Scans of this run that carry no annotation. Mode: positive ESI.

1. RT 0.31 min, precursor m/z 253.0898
195.0238|100
116.9608|66
59.0588|42
134.9687|5
114.9447|4
152.9794|3
88.9318|3
197.1022|1

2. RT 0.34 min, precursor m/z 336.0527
177.0331|100
71.0335|12
88.0589|11
283.0374|9
230.0321|3
124.0354|2
194.0643|2
105.0848|2
141.0621|1

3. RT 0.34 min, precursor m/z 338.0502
179.0406|100
177.0438|99
88.0639|24
71.0384|20
285.0460|14
232.0396|7
283.0474|6
105.0901|6
230.0449|5
302.0335|5
124.0410|4
73.0352|4
338.0485|3
194.0706|3

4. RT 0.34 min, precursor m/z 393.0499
179.0400|100
177.0434|46
285.0461|42
357.0015|35
287.0491|33
181.0381|32
340.0468|24
338.0524|23
355.0190|20
71.0394|10
283.0508|9
232.0385|9
88.0659|8
355.0002|7

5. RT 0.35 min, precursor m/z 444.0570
177.0434|100
285.0458|62
179.0404|61
338.0516|43
283.0488|27
336.0554|27
230.0462|21
232.0441|13
391.0457|13
88.0643|10
444.0594|8
389.0597|5
287.0445|5
71.0377|5

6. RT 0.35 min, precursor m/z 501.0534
340.0509|100
287.0401|94
179.0425|76
342.0505|51
181.0364|46
338.0576|31
289.0477|29
177.0424|21
285.0499|21
393.0451|16
395.0519|11
196.0674|10
177.0511|9
71.0403|9

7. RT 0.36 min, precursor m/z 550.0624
497.0625|100
336.0509|96
389.0594|96
444.0497|81
337.0503|75
177.0437|67
283.0529|66
338.0439|51
391.0511|38
285.0428|32
340.0453|30
470.5551|29
444.0682|29
232.0480|25

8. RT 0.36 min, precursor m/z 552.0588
338.0477|100
285.0464|55
446.0483|50
444.0497|45
179.0415|38
287.0372|37
340.0440|35
392.0553|32
336.0507|30
445.0525|28
393.0471|25
177.0451|25
499.0593|22
339.0521|19

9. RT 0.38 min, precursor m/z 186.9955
104.9929|100
186.9957|21
112.8950|11

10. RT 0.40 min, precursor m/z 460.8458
296.8723|100
114.8936|50
116.8913|48
378.9372|36
112.8966|25
460.8516|21
136.9403|17
278.8984|16
362.7290|16
320.7170|14
292.8741|14
362.9425|12
280.9000|12
264.7574|11

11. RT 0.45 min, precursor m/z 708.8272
610.8501|100
512.8726|81
316.9193|70
332.8954|63
708.8266|63
234.9167|62
414.8972|45
136.9398|28
218.9440|18
528.8452|17
430.8643|7
430.8892|3
626.8143|2
610.9208|2

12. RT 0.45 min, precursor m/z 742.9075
742.9100|100
562.9279|77
300.9475|61
480.9235|46
316.9211|44
464.9499|37
578.8978|36
218.9446|28
644.9343|23
136.9385|22
382.9571|16
546.9613|12
398.9218|12
234.9190|11

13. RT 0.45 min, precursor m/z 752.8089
752.8060|100
294.8737|53
572.8334|44
474.8540|35
392.9030|28
316.9211|27
292.8746|26
556.8614|25
654.8192|21
654.8493|18
310.8450|18
392.8484|17
458.8825|16
490.8305|15

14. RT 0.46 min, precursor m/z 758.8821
758.8800|100
316.9211|82
578.9030|76
480.9259|63
300.9457|41
660.9067|33
496.8996|32
562.9292|29
398.9273|29
218.9435|28
594.8770|24
136.9401|19
234.9161|15
332.8929|12

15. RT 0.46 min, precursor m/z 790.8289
790.8298|100
594.8762|88
316.9204|86
610.8524|70
512.8702|62
496.9003|58
414.8939|51
332.8932|49
234.9177|46
692.8549|42
218.9427|22
136.9403|19
398.9203|12
430.8691|9

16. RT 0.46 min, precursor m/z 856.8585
856.8536|100
316.9189|56
578.9048|54
758.8818|46
480.9236|44
496.8983|39
676.8845|32
660.9153|25
562.9293|23
300.9452|23
398.9225|21
594.8746|20
218.9445|16
234.9161|14

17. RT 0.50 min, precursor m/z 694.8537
579.5388|100
634.8209|52
694.8455|26
416.8629|23
136.9404|22
176.8751|22
498.8954|20
596.8822|19
512.8901|18
318.9188|16
416.9015|16
596.8478|14
300.9440|14
498.9059|13

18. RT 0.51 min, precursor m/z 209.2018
209.2012|100
135.0827|44
107.0873|38
91.0558|24
105.0690|11
127.1247|6
139.0418|4
152.0601|3
79.0555|2
192.0717|2
165.0708|2
55.0560|2
153.0598|2
65.0420|2

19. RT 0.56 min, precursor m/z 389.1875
389.1850|100
105.0703|41
106.0725|31
195.0362|27
116.9698|10
331.0374|7
121.0615|6
107.0833|5
265.0963|4
371.0546|4
207.0325|3
107.0748|3
345.0162|3
329.0925|2

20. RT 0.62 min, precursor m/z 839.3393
453.1667|100
425.1355|29
839.3378|11

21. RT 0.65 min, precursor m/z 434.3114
417.2184|100
434.3119|40
119.0860|39
120.0888|27
135.0805|16
136.0834|11
283.1442|7
121.0925|7
59.0625|6
282.1440|5
107.0859|4
137.0864|4
416.2123|4
108.0895|2

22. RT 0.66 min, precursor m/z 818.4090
415.2115|100
432.2373|50
387.1799|29
818.4117|20
404.2072|15
119.0853|10
281.1387|5
135.0806|3
267.1234|2
105.0706|2
397.2034|2
295.1151|1

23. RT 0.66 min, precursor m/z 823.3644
437.1910|100
409.1604|26
823.3623|23
453.1711|4

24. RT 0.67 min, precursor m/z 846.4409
415.2105|100
432.2374|44
846.4407|17
119.0858|11
281.1385|6
135.0805|3
295.1174|2
397.2008|1

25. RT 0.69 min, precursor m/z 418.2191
418.2178|100
119.0857|50
120.0884|48
121.0927|16
401.2032|14
383.1414|9
119.0525|9
136.0837|6
137.0885|5
122.0984|3
383.3217|3
281.1428|3
135.0804|2
401.1854|2

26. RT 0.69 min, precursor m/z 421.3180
376.2582|100
421.3160|40
302.1859|5
292.2032|3
209.1269|2
293.1858|2
275.1801|2
375.0672|2
338.9672|2
287.1463|1
153.0754|1

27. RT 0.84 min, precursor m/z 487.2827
487.2809|100
59.0626|19
427.0127|7
73.0775|2
485.7502|2
450.3948|1
427.2243|1
211.0357|1
233.0014|1
452.3408|1
451.3808|1
445.2250|1
191.1842|1
293.2142|1

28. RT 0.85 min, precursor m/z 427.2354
427.2351|100
59.0628|40
232.9970|3
391.3186|3
367.0052|2
409.3297|2
363.3301|2
392.2704|1
324.3309|1
363.3143|1
346.2779|1
241.1515|1
262.9855|1
323.0340|1

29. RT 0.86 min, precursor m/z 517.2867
517.2869|100
457.1751|24
497.2066|19
435.1651|17
103.0866|14
457.1450|11
100.1151|9
418.2221|7
119.0834|6
383.0892|6
102.0919|6
120.0900|6
338.1649|5
482.3054|5

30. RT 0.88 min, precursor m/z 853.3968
438.1952|100
437.1926|71
439.1981|67
853.3981|39
436.7852|2
454.1774|1

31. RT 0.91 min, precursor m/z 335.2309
59.0633|100
335.2292|80
256.9646|14
274.9772|4
243.2518|1
317.2549|1
317.2876|1
98.9761|1
275.0011|1
149.0243|1

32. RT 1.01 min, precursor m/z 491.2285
491.2289|100
59.0626|20
473.3560|9
432.2249|4
403.3585|3
368.9907|2
437.3336|2
195.0355|2
431.1604|2
455.3489|1
431.2527|1
430.9758|1
357.2837|1
474.2639|1

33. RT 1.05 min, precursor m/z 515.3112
515.3115|100
59.0625|14
321.2432|6
498.3872|2
497.3482|2
195.0510|2
217.0252|1
480.3687|1
100.1127|1
119.0851|1
496.8951|1
135.0807|1
120.0874|1

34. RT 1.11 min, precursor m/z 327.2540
327.2528|100
215.0273|31
152.0630|16
151.0515|15
77.0405|12
95.0884|11
310.2164|10
266.9860|9
251.0025|9
59.0631|9
175.0141|7
253.2160|7
153.0727|5
137.1363|5

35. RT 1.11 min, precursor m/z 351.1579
277.0874|100
193.0664|95
232.9804|21
351.1556|17
233.0983|14
259.0645|11
231.0927|10
315.2279|8
254.1343|7
187.0149|6
233.0647|5
319.2386|4
250.9864|4
133.0273|3

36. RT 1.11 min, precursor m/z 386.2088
313.1195|100
215.1469|30
369.1802|25
187.1142|19
183.1060|9
131.0808|7
159.0826|7
369.2936|5
327.0735|5
369.1294|4
57.0727|4
159.1161|3
137.0404|2
89.0596|2

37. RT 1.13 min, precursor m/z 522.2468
505.2130|100
105.0706|40
522.2512|39
385.1720|27
265.1081|14
449.1624|12
119.0519|12
487.3641|7
487.2277|5
111.0465|5
265.1003|4
503.8611|4
449.1496|3
129.0519|3

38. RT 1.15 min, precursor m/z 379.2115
214.9550|100
149.0231|78
258.9668|19
379.2081|17
258.9475|14
256.9929|14
249.0756|14
232.9561|13
318.9879|8
172.9427|4

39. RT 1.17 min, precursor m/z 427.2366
427.2342|100
59.0627|40
324.3343|2

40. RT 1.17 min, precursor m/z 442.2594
263.1273|100
397.2006|98
442.2558|35
119.0858|19
406.3309|5
129.0576|4
135.0785|4
83.0499|3
85.0306|3
425.3010|3
69.0360|2
424.3483|2
133.0636|1
111.0401|1

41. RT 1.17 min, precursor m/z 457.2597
457.2624|100
59.0623|53
239.0072|31
161.1299|28
396.9963|24
169.1157|18
60.0679|15
133.1030|11
135.0835|7
337.2023|7
403.3492|6
119.0842|3

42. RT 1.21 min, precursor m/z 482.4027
482.4047|100
184.0731|99
283.1748|75
465.3575|53
447.3493|46
429.3362|43
401.3409|23
411.3274|20
133.0860|19
279.2309|12
125.0013|11
419.3539|10
89.0627|10
383.3167|9

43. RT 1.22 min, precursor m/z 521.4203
184.0732|100
185.0760|26
503.3310|8
125.0012|5
86.0980|2
195.0355|2
485.4079|1

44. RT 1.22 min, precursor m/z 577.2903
577.2905|100
560.3872|15
59.0633|13
419.1861|6
278.2171|3
559.3891|3
359.2086|1
559.3698|1
481.2982|1
374.9436|1
448.2542|1
89.0591|1
233.1815|1
516.9939|1

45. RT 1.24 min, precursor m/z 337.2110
59.0633|100
337.2061|35
201.0425|27
279.0883|24
216.9630|13
295.0435|13
295.0501|11
277.0361|9
216.9520|9
277.0144|6

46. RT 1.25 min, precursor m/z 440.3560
440.3533|100
423.3310|54
133.0849|14
283.1732|10
283.1970|10
421.9952|10
423.3164|9
89.0628|9
149.0249|9
141.1606|3
85.1021|1

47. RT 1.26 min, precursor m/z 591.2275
195.0350|100
532.2493|28
591.2217|12
397.2899|10
116.9688|9
59.0628|7
530.9725|5
532.2789|5
533.3517|3
531.2441|3
152.9886|2
177.1112|1
532.4092|1

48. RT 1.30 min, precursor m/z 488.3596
488.3592|100
471.3280|62
359.2108|23
435.3843|11
277.2206|11
417.3719|10
89.0606|5
133.0872|5
453.3230|5
191.1086|5
121.0647|4
391.3434|3
453.3560|2
165.1008|2

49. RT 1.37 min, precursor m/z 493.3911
476.2917|100
493.3928|66
420.2375|66
475.3764|49
457.3947|49
475.3955|49
457.3685|44
439.3449|43
411.2392|37
251.0483|29
364.1729|26
475.3550|20
433.3715|14
219.1640|14

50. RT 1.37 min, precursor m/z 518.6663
184.0713|100
455.1729|98
500.3250|82
184.0833|38
455.1901|20
104.1105|19
86.0959|9

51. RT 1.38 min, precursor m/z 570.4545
184.0732|100
570.4565|74
552.3413|33
371.2267|26
104.1081|11
177.1105|11
509.2081|7
185.0828|7
258.1172|7
133.0834|6
89.0614|5
511.2148|5
195.0297|4
146.9815|4

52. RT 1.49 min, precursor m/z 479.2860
338.2783|100
461.2830|47
337.2741|10
307.2824|8
264.2404|4
419.1914|3
461.3569|2
216.0617|2
62.0625|2
81.0712|2
419.1703|2
251.1892|2
418.2452|2
306.2725|2

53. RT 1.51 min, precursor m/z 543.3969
484.2493|100
543.3984|31
483.2466|13
104.1078|8
146.9822|5
338.2767|4
349.1813|3
105.1103|2
483.1717|2
440.2263|1

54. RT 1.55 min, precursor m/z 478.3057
337.2745|100
460.2823|38
306.2789|8
417.2421|5
263.2374|5
62.0616|2
476.7578|2
155.0107|2
245.2253|2
216.0656|2
95.0864|1
81.0715|1
198.0541|1
123.1187|1

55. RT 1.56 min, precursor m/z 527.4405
527.4417|100
59.0627|26
327.1969|5
328.2018|4
510.4108|3
469.3358|2
104.1071|2
133.0841|2
239.1505|1
491.3140|1
240.0974|1
510.3325|1
491.3695|1
136.9321|1

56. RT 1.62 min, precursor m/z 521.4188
184.0733|100
521.4198|56
195.0342|52
503.3357|37
185.0776|30
503.4103|28
104.1087|24
116.9683|7
519.6741|7
391.3588|7
467.3950|6
125.0002|6
462.2553|6
105.1118|6

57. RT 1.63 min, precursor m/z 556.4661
371.2274|100
521.4193|80
539.4238|30
503.4093|24
133.0863|24
498.3437|17
177.1123|13
89.0612|12
391.3588|6
221.1362|5
457.4044|4
485.4026|4
343.2620|4
327.2029|4

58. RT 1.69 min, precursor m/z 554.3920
496.3391|100
184.0737|14
554.3915|10
478.3300|7
104.1083|3

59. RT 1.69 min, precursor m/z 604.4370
604.4374|100
546.3538|96
587.4155|24
184.0724|10
519.3239|6
305.2455|5
447.2603|5
528.3441|4
133.0874|3
177.1127|3
460.2577|3
261.2230|3
104.1064|3
349.2710|2

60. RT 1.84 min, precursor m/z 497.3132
184.0735|100
479.3304|49
185.0766|31
104.1077|24
124.9999|7
105.1105|7
314.2769|6
86.0977|5
495.7541|3

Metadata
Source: Homo sapiens
Run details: method: positive mode QTOF; clinical group: healthy control; material: fasted plasma
Title: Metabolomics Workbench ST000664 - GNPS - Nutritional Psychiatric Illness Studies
